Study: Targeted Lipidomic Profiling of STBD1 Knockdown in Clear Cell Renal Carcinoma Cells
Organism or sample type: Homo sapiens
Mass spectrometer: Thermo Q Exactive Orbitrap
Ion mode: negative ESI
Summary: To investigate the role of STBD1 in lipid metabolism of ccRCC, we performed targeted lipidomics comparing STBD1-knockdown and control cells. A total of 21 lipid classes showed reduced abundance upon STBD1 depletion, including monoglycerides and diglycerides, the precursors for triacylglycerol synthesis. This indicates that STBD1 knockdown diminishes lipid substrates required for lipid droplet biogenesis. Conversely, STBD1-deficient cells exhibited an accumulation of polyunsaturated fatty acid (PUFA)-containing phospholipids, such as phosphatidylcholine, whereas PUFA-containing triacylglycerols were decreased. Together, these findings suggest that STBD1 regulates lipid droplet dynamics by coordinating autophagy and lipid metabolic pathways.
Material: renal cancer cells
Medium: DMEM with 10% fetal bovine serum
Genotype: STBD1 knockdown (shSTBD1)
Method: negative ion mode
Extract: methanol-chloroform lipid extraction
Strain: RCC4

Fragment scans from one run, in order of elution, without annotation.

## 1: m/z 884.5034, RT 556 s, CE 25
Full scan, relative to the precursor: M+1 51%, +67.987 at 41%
peak_list:
  - [329.248, 100.0]
  - [748.528, 98.4]
  - [303.233, 47.4]
  - [112.984, 30.4]
  - [436.284, 15.1]
  - [462.301, 7.4]
  - [285.259, 7.2]
  - [816.514, 5.2]
  - [418.273, 4.5]
  - [570.013, 3.3]
  - [447.658, 3.3]
  - [427.796, 3.2]

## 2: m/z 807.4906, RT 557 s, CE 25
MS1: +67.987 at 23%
peak_list:
  - [303.233, 100.0]
  - [807.486, 46.6]
  - [304.237, 35.1]
  - [329.248, 34.9]
  - [330.253, 31.5]
  - [722.511, 30.1]
  - [749.526, 30.0]
  - [710.985, 16.7]
  - [284.694, 15.5]
  - [330.891, 15.5]
  - [145.988, 14.4]

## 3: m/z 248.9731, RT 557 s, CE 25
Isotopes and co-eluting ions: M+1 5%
peak_list:
  - [248.973, 100.0]
  - [248.919, 0.7]
  - [249.027, 0.7]

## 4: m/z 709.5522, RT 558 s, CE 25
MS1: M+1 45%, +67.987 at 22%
peak_list:
  - [288.293, 100.0]
  - [241.217, 36.6]
  - [709.557, 21.6]
  - [438.264, 5.2]
  - [685.381, 3.5]
  - [393.673, 3.5]
  - [524.684, 3.4]
  - [692.721, 3.3]
  - [197.230, 3.1]

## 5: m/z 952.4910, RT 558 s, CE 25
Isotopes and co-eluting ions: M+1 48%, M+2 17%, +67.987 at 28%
peak_list:
  - [748.531, 100.0]
  - [329.249, 76.7]
  - [303.234, 75.6]
  - [112.984, 54.3]
  - [816.516, 12.9]
  - [436.282, 11.4]
  - [937.934, 9.5]
  - [309.269, 9.1]
  - [621.285, 8.8]
  - [462.301, 8.4]
  - [331.652, 7.7]
  - [126.148, 7.4]
  - [580.544, 7.4]

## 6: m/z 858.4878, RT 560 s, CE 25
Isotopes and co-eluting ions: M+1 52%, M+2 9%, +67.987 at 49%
peak_list:
  - [303.233, 100.0]
  - [722.511, 61.5]
  - [112.985, 34.0]
  - [579.818, 17.5]
  - [579.731, 11.7]
  - [436.283, 10.8]
  - [418.270, 8.1]
  - [111.066, 6.5]
  - [101.988, 5.8]

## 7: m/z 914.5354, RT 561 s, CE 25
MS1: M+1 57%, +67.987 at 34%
peak_list:
  - [112.984, 100.0]
  - [180.973, 4.2]
  - [102.955, 2.9]
  - [688.416, 2.2]
  - [303.235, 2.1]
  - [445.939, 2.1]

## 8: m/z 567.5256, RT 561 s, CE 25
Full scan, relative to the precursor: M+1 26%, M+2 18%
peak_list:
  - [402.396, 100.0]
  - [352.413, 91.3]
  - [462.150, 88.8]
  - [515.773, 88.3]
  - [95.072, 82.5]

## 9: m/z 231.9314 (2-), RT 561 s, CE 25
peak_list:
  - [187.941, 100.0]
  - [181.897, 93.4]
  - [97.476, 54.0]
  - [115.920, 47.2]
  - [157.931, 44.7]
  - [175.941, 44.1]
  - [99.924, 43.4]
  - [127.869, 37.1]
  - [186.933, 25.5]
  - [100.932, 24.9]
  - [116.927, 24.2]
  - [143.951, 23.2]
  - [172.526, 19.2]
  - [159.859, 18.7]
  - [183.893, 17.2]
  - [338.100, 16.9]
  - [85.827, 15.6]
  - [125.803, 15.5]
  - [104.614, 14.1]

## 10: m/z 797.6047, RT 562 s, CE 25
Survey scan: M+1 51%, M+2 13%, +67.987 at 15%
peak_list:
  - [288.293, 100.0]
  - [737.583, 36.7]
  - [241.217, 34.2]
  - [466.294, 6.7]
  - [255.233, 3.8]
  - [282.251, 2.5]
  - [224.069, 2.3]
  - [81.955, 2.3]
  - [281.249, 2.2]
  - [288.326, 2.2]

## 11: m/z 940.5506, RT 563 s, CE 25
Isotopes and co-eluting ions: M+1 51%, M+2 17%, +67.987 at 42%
peak_list:
  - [112.984, 100.0]
  - [180.972, 5.4]

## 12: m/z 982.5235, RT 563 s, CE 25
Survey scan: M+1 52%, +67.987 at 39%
peak_list:
  - [112.984, 100.0]
  - [180.972, 11.8]
  - [329.288, 4.9]
  - [183.030, 4.7]
  - [305.719, 4.5]
  - [102.955, 4.4]

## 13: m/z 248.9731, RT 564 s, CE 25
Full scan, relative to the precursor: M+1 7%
peak_list:
  - [248.973, 100.0]
  - [249.027, 0.7]
  - [248.919, 0.7]
  - [249.016, 0.6]
  - [248.932, 0.6]

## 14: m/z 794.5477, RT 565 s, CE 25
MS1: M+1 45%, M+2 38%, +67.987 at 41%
peak_list:
  - [281.248, 100.0]
  - [255.233, 78.7]
  - [744.555, 46.1]
  - [506.326, 4.7]
  - [480.308, 4.0]
  - [168.042, 2.4]
  - [368.804, 2.2]
  - [281.224, 2.2]

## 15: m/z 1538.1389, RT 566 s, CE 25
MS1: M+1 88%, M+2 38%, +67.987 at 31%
peak_list:
  - [255.233, 100.0]
  - [281.249, 48.7]
  - [718.535, 47.3]
  - [744.556, 43.4]
  - [97.478, 27.2]
  - [1464.349, 6.3]
  - [227.203, 5.5]
  - [1099.000, 5.3]
  - [558.394, 5.2]
  - [745.881, 5.1]
  - [318.282, 5.0]
  - [405.249, 4.8]
  - [230.175, 4.7]
  - [93.624, 4.7]
  - [248.640, 4.7]
  - [99.751, 4.7]
  - [196.174, 4.5]

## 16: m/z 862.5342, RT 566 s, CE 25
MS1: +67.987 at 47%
peak_list:
  - [102.955, 100.0]
  - [620.134, 6.4]
  - [354.839, 5.7]
  - [372.419, 5.4]

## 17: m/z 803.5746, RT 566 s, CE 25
peak_list:
  - [281.249, 100.0]
  - [255.233, 36.3]
  - [570.799, 26.0]
  - [197.239, 24.3]
  - [431.375, 23.2]
  - [177.818, 23.1]
  - [251.055, 23.0]

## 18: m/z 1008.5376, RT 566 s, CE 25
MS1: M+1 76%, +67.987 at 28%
peak_list:
  - [112.984, 100.0]
  - [180.973, 8.8]
  - [579.794, 8.4]
  - [579.872, 7.3]
  - [430.938, 4.9]
  - [812.422, 4.7]
  - [81.083, 4.2]
  - [571.513, 4.2]
  - [154.189, 4.0]
  - [179.823, 3.7]
  - [112.860, 3.6]

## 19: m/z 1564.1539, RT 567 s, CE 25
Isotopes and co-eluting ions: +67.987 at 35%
peak_list:
  - [281.249, 100.0]
  - [255.233, 63.6]
  - [744.555, 61.6]
  - [745.558, 55.3]
  - [282.252, 28.0]
  - [256.236, 13.5]
  - [97.481, 8.0]
  - [97.474, 5.3]
  - [480.309, 5.2]
  - [82.730, 3.9]
  - [82.841, 3.7]
  - [168.042, 3.4]
  - [255.260, 2.6]
  - [805.573, 2.6]
  - [230.641, 2.5]
  - [804.574, 2.3]

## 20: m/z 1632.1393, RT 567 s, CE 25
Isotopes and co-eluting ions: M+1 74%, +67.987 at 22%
peak_list:
  - [112.984, 100.0]
  - [744.553, 9.4]
  - [281.249, 7.4]
  - [255.234, 5.7]
  - [97.475, 5.3]
  - [97.482, 4.7]
  - [1135.904, 3.1]
  - [162.925, 2.8]
  - [1163.572, 2.7]
  - [782.519, 2.7]
  - [786.956, 2.6]
  - [340.656, 2.5]
  - [380.229, 2.5]
  - [237.591, 2.4]
  - [275.446, 2.3]
  - [316.671, 2.2]
  - [106.668, 2.2]
  - [256.948, 2.2]
  - [84.557, 2.1]

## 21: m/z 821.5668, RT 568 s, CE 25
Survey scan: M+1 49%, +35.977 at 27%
peak_list:
  - [281.249, 100.0]
  - [282.253, 85.1]
  - [255.233, 49.4]
  - [251.856, 39.1]
  - [553.631, 38.8]
  - [210.884, 37.9]
  - [86.893, 37.0]

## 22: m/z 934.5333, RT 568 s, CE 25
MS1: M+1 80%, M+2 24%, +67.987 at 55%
peak_list:
  - [174.955, 100.0]
  - [146.960, 34.6]
  - [118.965, 6.0]
  - [878.026, 5.1]
  - [240.989, 4.7]
  - [124.838, 4.4]

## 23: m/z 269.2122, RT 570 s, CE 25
peak_list:
  - [269.212, 100.0]
  - [135.145, 7.4]
  - [150.909, 6.4]

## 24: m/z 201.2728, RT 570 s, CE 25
peak_list:
  - [139.112, 100.0]
  - [183.102, 48.1]
  - [157.086, 27.5]
  - [139.076, 24.6]
  - [75.007, 23.9]
  - [183.066, 22.5]

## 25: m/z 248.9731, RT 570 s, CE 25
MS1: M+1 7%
peak_list:
  - [248.973, 100.0]
  - [249.027, 0.7]
  - [248.919, 0.7]
  - [249.016, 0.6]
  - [248.931, 0.5]

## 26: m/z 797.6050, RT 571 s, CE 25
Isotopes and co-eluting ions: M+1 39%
peak_list:
  - [288.293, 100.0]
  - [737.582, 40.6]
  - [241.217, 28.4]
  - [745.552, 12.8]
  - [281.249, 12.4]
  - [282.251, 12.1]
  - [255.233, 9.2]
  - [256.236, 6.2]
  - [466.296, 4.3]
  - [637.331, 3.9]
  - [181.156, 3.0]
  - [239.087, 2.7]
  - [224.070, 2.4]

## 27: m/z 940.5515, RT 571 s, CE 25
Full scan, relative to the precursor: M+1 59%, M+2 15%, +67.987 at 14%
peak_list:
  - [112.984, 100.0]
  - [180.973, 6.2]

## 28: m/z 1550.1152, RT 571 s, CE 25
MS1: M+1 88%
peak_list:
  - [327.235, 100.0]
  - [283.267, 97.1]
  - [790.543, 83.2]
  - [579.774, 27.9]
  - [97.479, 18.4]
  - [579.852, 17.4]
  - [579.695, 17.2]
  - [419.254, 15.6]
  - [480.308, 14.5]
  - [789.557, 14.2]
  - [938.215, 14.1]
  - [535.437, 13.8]
  - [400.081, 12.9]
  - [198.211, 12.4]
  - [265.401, 11.6]
  - [697.466, 11.0]

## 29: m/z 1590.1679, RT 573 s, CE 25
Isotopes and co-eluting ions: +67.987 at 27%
peak_list:
  - [281.249, 100.0]
  - [770.571, 33.8]
  - [744.554, 32.9]
  - [255.233, 19.4]
  - [97.476, 4.4]
  - [168.043, 3.0]
  - [506.324, 2.7]
  - [85.620, 2.4]

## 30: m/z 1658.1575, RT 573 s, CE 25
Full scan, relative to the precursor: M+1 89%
peak_list:
  - [112.984, 100.0]
  - [281.249, 14.0]
  - [97.479, 9.2]
  - [744.553, 6.9]
  - [579.846, 6.3]
  - [82.846, 5.5]
  - [643.182, 5.2]
  - [84.873, 5.0]
  - [1553.836, 5.0]
  - [205.303, 4.9]
  - [439.615, 4.9]
  - [477.256, 4.9]
  - [683.339, 4.3]
